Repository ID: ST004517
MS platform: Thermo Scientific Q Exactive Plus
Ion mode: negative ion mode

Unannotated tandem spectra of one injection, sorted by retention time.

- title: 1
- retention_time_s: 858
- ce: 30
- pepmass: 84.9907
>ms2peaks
[53.363, 85%] [65.790, 100%] [70.465, 92%] [73.649, 90%] [80.806, 74%]

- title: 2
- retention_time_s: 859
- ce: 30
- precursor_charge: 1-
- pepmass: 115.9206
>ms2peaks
[52.867, 100%] [71.854, 96%] [74.090, 94%] [102.607, 96%]

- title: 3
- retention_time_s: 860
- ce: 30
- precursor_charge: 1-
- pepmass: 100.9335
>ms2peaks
[52.289, 100%] [53.121, 75%] [65.651, 89%] [68.438, 76%]

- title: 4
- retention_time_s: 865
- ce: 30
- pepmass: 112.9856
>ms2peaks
[52.160, 100%] [61.115, 81%] [70.873, 91%] [75.609, 88%] [107.711, 83%] [109.927, 86%]

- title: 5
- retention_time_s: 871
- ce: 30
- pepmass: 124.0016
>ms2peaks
[59.504, 79%] [61.602, 100%] [66.871, 91%] [68.033, 84%] [119.293, 88%]

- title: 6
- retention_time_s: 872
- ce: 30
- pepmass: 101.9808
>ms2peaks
[56.317, 94%] [71.550, 79%] [90.974, 100%]

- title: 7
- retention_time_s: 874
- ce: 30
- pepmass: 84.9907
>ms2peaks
[53.602, 82%] [70.463, 100%]

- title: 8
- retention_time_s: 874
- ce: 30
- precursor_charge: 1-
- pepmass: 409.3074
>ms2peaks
[57.079, 11%] [73.988, 11%] [78.959, 17%] [84.009, 76%] [84.893, 12%] [104.123, 10%] [152.996, 100%] [153.164, 12%]
[202.208, 12%] [302.958, 12%] [336.684, 13%] [352.934, 11%]

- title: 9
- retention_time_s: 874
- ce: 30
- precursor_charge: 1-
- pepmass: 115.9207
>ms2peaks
[53.892, 15%] [64.451, 14%] [67.818, 47%] [67.822, 100%] [89.031, 15%] [97.435, 20%] [97.441, 71%] [97.651, 15%]

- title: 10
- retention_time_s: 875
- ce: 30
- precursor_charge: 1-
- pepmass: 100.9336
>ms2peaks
[50.702, 60%] [62.579, 59%] [63.143, 58%] [66.230, 71%] [70.017, 100%] [70.339, 70%] [73.733, 66%]

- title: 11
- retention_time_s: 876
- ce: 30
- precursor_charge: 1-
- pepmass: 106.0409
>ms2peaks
[51.885, 99%] [53.105, 92%] [64.344, 100%] [69.510, 85%] [102.825, 87%]

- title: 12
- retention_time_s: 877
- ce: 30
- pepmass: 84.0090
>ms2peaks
[61.181, 43%] [67.931, 38%] [70.501, 46%] [78.391, 47%] [79.105, 41%] [84.009, 100%]

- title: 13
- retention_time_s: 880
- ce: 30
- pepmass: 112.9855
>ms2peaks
[50.303, 90%] [55.612, 93%] [59.197, 88%] [65.168, 84%] [97.942, 100%]

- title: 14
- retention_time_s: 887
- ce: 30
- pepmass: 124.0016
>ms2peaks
[70.815, 97%] [87.178, 100%] [100.170, 100%] [108.285, 97%]

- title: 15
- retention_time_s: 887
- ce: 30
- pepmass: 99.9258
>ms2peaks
[82.058, 1%] [99.926, 100%]

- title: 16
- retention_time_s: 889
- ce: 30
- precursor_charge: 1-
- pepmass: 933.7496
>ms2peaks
[455.353, 100%] [456.355, 19%] [933.749, 97%]

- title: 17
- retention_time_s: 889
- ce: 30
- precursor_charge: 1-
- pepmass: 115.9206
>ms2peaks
[57.801, 100%] [65.864, 91%] [67.311, 90%] [94.843, 100%]

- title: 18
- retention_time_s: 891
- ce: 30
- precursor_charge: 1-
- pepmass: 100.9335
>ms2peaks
[57.219, 77%] [57.782, 96%] [58.676, 79%] [59.696, 81%] [66.047, 81%] [75.661, 92%] [88.976, 85%] [98.769, 100%]

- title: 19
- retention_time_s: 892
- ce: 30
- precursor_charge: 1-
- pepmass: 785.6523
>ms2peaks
[455.353, 100%] [456.356, 17%]

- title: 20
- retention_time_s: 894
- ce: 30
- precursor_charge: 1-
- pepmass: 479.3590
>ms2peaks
[67.969, 41%] [67.973, 100%] [96.960, 20%] [117.983, 18%] [450.264, 18%]

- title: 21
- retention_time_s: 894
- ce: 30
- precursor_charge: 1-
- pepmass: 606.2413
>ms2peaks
[84.009, 100%] [361.133, 9%] [503.214, 34%] [504.214, 6%]

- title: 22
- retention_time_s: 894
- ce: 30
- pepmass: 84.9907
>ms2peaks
[51.274, 78%] [70.633, 100%] [74.189, 80%] [77.078, 89%] [79.677, 86%]

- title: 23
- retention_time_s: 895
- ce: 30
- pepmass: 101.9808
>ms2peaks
[51.320, 81%] [53.057, 81%] [56.150, 89%] [83.505, 100%] [93.246, 89%] [98.761, 100%]

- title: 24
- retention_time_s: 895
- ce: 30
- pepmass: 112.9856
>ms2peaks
[51.741, 80%] [57.387, 83%] [59.040, 75%] [62.854, 79%] [72.086, 100%] [77.956, 90%] [88.183, 73%] [97.439, 89%]
[99.723, 92%]

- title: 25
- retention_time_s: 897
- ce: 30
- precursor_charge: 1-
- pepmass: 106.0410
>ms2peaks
[52.367, 80%] [59.389, 68%] [70.631, 100%] [87.173, 69%] [97.439, 83%]

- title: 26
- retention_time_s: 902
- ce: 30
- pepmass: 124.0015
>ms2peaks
[57.342, 100%] [61.798, 74%] [70.333, 74%] [71.330, 67%] [75.671, 71%] [76.652, 73%] [76.692, 72%] [97.438, 84%]
[116.487, 69%]

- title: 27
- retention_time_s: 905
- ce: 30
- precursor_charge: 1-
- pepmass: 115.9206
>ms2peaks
[97.439, 100%] [109.780, 87%]

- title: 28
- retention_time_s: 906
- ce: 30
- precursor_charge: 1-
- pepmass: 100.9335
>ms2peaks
[60.548, 100%] [78.883, 94%]

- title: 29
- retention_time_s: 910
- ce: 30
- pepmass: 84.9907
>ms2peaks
[51.067, 69%] [52.158, 63%] [55.303, 70%] [56.704, 63%] [64.437, 80%] [70.461, 100%]

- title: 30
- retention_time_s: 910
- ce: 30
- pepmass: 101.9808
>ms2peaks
[50.035, 91%] [65.026, 86%] [70.025, 86%] [76.965, 79%] [78.110, 85%] [82.079, 81%] [87.040, 93%] [91.124, 87%]
[91.862, 97%] [93.022, 92%] [95.079, 95%] [97.995, 100%]

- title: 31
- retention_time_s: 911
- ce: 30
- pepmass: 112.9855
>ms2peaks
[50.952, 86%] [54.687, 86%] [56.308, 83%] [81.125, 91%] [90.682, 100%]

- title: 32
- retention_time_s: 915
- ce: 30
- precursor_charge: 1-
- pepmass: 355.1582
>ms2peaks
[88.040, 4%] [99.926, 44%] [100.934, 5%] [115.921, 22%] [116.928, 86%] [117.928, 4%] [343.157, 4%] [355.158, 100%]

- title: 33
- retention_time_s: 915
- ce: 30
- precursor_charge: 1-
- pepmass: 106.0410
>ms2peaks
[70.010, 100%] [93.508, 57%] [102.699, 49%]

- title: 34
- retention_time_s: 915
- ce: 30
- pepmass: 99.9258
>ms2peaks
[59.940, 1%] [99.926, 100%]

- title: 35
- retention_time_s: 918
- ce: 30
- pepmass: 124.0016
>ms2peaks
[50.671, 94%] [74.767, 100%] [76.463, 97%] [88.150, 100%] [90.323, 97%] [93.757, 89%] [96.756, 84%]

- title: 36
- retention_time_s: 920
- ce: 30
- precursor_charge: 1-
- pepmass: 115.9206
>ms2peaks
[51.341, 97%] [52.158, 93%] [64.662, 87%] [110.627, 100%]

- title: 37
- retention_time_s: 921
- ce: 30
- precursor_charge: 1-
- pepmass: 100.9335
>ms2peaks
[67.936, 19%] [68.012, 100%] [68.016, 28%] [90.958, 15%]

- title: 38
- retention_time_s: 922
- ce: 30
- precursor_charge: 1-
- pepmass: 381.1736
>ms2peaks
[96.960, 5%] [99.926, 57%] [100.934, 7%] [115.921, 31%] [116.928, 100%] [381.174, 91%]

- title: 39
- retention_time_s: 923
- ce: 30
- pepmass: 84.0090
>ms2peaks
[70.495, 56%] [84.009, 100%]

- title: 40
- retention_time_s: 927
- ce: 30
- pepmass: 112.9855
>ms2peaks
[52.156, 79%] [59.353, 100%] [67.220, 79%] [72.076, 84%] [76.156, 80%] [76.173, 80%] [77.939, 80%] [81.259, 85%]
[93.730, 80%]

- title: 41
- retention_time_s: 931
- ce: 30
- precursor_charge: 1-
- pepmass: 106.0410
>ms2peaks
[58.441, 90%] [83.263, 100%]

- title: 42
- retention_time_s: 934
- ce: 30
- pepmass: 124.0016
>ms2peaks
[50.923, 74%] [54.007, 70%] [70.165, 80%] [71.328, 100%] [71.607, 90%] [113.006, 84%] [118.755, 76%]

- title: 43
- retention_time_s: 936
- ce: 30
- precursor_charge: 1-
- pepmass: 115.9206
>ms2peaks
[85.883, 84%] [89.915, 100%]

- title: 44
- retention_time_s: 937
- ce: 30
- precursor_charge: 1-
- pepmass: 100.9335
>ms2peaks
[77.266, 100%]

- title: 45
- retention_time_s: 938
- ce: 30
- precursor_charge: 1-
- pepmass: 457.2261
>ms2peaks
[68.012, 42%] [68.016, 10%] [100.933, 13%] [115.921, 100%] [457.226, 20%]

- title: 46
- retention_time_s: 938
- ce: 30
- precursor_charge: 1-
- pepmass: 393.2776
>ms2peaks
[177.895, 81%] [214.792, 82%] [229.895, 100%] [306.750, 93%]

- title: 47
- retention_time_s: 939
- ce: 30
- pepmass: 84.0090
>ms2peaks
[66.168, 64%] [70.492, 82%] [73.801, 68%] [84.009, 100%]

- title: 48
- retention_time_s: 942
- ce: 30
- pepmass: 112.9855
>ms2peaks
[69.643, 100%] [91.211, 95%]

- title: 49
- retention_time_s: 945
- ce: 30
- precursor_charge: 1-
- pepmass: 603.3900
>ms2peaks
[61.928, 66%] [96.068, 87%] [210.056, 78%] [264.107, 79%] [328.882, 100%] [437.807, 94%] [438.149, 96%]

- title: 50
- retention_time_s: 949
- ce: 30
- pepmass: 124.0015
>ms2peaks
[53.408, 99%] [55.728, 85%] [97.440, 100%] [118.252, 91%]

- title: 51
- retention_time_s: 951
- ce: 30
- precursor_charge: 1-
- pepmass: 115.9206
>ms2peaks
[60.280, 100%] [70.509, 83%] [91.503, 83%]

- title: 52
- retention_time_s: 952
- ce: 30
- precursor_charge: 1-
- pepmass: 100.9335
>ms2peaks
[60.890, 90%] [64.780, 100%] [70.873, 96%]

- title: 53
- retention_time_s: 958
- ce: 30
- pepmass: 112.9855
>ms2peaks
[51.060, 78%] [51.975, 94%] [83.750, 100%]

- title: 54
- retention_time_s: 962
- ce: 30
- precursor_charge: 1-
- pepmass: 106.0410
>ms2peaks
[51.335, 83%] [53.755, 75%] [57.752, 79%] [68.127, 74%] [70.361, 100%] [86.871, 93%]

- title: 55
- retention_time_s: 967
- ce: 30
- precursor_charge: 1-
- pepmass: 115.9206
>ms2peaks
[71.845, 93%] [98.329, 100%] [107.327, 79%]

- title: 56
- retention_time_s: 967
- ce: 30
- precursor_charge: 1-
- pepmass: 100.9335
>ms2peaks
[56.729, 100%]

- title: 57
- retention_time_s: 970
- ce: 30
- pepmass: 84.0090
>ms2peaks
[70.489, 71%] [84.009, 100%]

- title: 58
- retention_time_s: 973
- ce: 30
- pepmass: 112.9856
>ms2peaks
[52.941, 100%] [54.689, 96%] [58.158, 88%] [58.283, 95%] [65.333, 85%]

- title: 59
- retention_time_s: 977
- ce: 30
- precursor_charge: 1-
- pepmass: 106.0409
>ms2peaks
[56.032, 85%] [65.824, 79%] [100.247, 100%]

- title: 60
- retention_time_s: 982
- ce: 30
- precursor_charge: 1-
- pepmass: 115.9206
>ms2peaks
[82.104, 94%] [92.669, 82%] [94.284, 100%] [98.272, 84%] [99.601, 97%]

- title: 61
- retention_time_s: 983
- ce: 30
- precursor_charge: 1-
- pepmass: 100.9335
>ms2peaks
[66.459, 89%] [98.569, 100%]

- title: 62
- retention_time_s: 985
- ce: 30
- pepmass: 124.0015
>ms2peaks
[52.872, 100%] [86.940, 94%]

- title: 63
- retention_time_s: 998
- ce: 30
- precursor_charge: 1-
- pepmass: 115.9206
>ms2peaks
[51.018, 19%] [64.950, 15%] [67.847, 15%] [68.044, 100%] [71.144, 19%] [72.762, 16%] [96.473, 18%] [97.437, 38%]

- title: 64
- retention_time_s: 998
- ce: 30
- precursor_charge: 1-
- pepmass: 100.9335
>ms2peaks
[53.549, 87%] [54.471, 84%] [83.320, 100%] [99.382, 91%]

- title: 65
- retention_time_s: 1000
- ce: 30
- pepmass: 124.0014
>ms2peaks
[52.697, 55%] [69.517, 78%] [69.521, 100%] [85.380, 56%] [105.944, 55%]

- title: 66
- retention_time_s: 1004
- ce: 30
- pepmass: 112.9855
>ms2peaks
[55.972, 100%] [73.636, 79%] [79.904, 84%] [81.153, 72%] [83.061, 75%] [107.194, 72%]

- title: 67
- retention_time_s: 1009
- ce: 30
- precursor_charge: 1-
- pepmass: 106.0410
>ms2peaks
[52.080, 79%] [58.990, 100%] [64.841, 97%] [91.216, 87%]

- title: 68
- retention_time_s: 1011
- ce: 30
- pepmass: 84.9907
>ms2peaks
[70.451, 100%] [71.201, 68%]

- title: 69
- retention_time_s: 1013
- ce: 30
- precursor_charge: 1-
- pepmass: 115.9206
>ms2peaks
[60.801, 58%] [69.625, 88%] [89.142, 66%] [97.439, 100%] [107.829, 68%] [114.050, 63%]

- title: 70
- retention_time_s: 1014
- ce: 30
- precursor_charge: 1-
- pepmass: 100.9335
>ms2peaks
[58.194, 95%] [63.299, 92%] [67.951, 94%] [73.016, 100%]

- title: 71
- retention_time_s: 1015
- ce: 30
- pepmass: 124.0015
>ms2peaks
[62.862, 17%] [71.732, 15%] [76.207, 13%] [94.210, 14%] [97.438, 100%]

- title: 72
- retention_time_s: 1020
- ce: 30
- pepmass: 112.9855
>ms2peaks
[54.239, 96%] [62.701, 90%] [92.646, 100%]

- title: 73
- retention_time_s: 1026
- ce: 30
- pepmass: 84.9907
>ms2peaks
[54.548, 99%] [58.719, 98%] [75.884, 100%]

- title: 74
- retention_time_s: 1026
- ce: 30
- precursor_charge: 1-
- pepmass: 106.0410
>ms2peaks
[63.373, 71%] [63.985, 88%] [78.707, 77%] [84.890, 75%] [100.321, 100%]

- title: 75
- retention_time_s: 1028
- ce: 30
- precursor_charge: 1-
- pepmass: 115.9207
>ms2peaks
[61.887, 88%] [75.698, 100%] [77.152, 82%] [103.157, 84%]

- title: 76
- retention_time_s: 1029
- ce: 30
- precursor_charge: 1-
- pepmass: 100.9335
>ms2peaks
[69.624, 100%] [74.203, 45%] [75.805, 48%] [97.440, 49%]

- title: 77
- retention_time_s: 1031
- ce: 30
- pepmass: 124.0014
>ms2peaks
[57.294, 58%] [71.907, 68%] [97.440, 100%] [101.382, 53%] [113.705, 65%]

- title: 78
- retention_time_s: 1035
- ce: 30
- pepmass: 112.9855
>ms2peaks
[50.789, 94%] [54.225, 75%] [82.247, 91%] [91.742, 100%]

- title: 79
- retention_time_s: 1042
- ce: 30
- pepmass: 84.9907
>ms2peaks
[70.452, 100%]

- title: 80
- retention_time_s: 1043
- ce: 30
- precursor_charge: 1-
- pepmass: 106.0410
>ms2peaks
[50.391, 86%] [52.164, 100%] [81.478, 93%]

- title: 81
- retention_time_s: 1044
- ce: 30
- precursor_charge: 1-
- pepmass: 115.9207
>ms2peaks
[51.260, 79%] [54.737, 89%] [58.227, 97%] [59.859, 81%] [61.316, 88%] [63.827, 100%] [70.339, 90%] [73.650, 91%]

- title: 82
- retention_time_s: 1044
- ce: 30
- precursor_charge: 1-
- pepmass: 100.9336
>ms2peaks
[57.329, 86%] [58.404, 100%] [78.774, 98%] [89.703, 94%]

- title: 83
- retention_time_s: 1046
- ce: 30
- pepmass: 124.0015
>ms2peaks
[71.322, 100%] [73.819, 86%] [74.919, 90%] [78.780, 91%] [87.279, 88%] [92.763, 87%]

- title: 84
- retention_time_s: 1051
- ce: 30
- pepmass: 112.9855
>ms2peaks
[50.228, 100%] [84.930, 99%] [86.422, 97%]

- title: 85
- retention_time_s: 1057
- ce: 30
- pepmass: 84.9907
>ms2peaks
[51.265, 50%] [52.826, 59%] [60.173, 58%] [70.450, 100%] [72.586, 65%]

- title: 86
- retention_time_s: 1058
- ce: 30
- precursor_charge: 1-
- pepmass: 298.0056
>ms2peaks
[56.996, 78%] [59.981, 12%] [80.012, 15%] [84.875, 13%] [87.003, 12%] [124.001, 53%] [145.983, 100%] [189.973, 19%]
[191.007, 17%] [215.001, 12%]

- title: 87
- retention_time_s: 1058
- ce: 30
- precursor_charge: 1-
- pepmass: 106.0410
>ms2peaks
[70.001, 100%] [77.509, 46%]

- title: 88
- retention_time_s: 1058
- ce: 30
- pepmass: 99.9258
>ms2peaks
[69.997, 2%] [73.059, 1%] [75.740, 1%] [84.779, 1%] [99.926, 100%]

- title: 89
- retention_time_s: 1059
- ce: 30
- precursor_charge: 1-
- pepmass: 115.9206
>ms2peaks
[58.078, 94%] [58.673, 100%] [73.632, 92%] [79.320, 100%]

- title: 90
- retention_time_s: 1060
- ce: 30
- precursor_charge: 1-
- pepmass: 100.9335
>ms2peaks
[56.675, 93%] [58.132, 85%] [63.778, 89%] [68.950, 84%] [74.874, 100%]

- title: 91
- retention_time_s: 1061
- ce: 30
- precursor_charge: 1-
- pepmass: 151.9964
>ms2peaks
[66.703, 42%] [70.266, 53%] [84.429, 42%] [84.991, 100%] [97.439, 59%] [141.392, 51%]
